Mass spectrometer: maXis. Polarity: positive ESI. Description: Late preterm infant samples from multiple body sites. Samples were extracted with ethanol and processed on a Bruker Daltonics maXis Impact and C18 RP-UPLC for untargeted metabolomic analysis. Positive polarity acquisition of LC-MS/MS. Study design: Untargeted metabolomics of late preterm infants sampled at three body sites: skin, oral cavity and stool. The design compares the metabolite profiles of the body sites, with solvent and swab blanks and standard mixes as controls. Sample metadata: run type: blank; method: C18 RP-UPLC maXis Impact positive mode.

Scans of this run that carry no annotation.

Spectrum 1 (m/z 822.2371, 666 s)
TOP: 822.237. HIGH: 496.331. MID: 117.091	409.266	467.312	438.289	525.351	447.295	505.336	795.542	175.134	157.104	380.250	583.391	621.413	612.410	496.834	554.375	99.080	679.453	467.811	438.788	563.375	233.175	247.831	244.164	525.854	313.199.

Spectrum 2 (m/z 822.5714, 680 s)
TOP: 822.568. MID: 467.313	737.497	157.106	621.422	795.545	496.334	438.290	554.371	409.272	554.878	175.131	525.851	389.248	186.123	117.091	525.354	583.396	679.453	563.375	467.811	468.310	496.830	371.240	380.240. LOW: 505.336	322.207	342.216.

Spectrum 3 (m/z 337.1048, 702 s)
TOP: 337.105. MID: 115.964	335.186. LOW: 133.974.

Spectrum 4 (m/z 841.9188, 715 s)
TOP: 841.917. MID: 525.350	679.450	583.395	467.310	438.289	447.286	115.074	409.265	496.840	496.326	117.092	612.417	351.223	554.378	380.244	737.499	563.372	467.811. LOW: 233.176	554.877	175.134	186.128	438.790	157.121	583.910	796.558	313.204.

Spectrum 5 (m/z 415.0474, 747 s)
TOP: 149.060. HIGH: 105.034	283.027. MID: 239.001	150.985	150.062	212.984	195.012	168.996	230.993. LOW: 220.990	284.029.
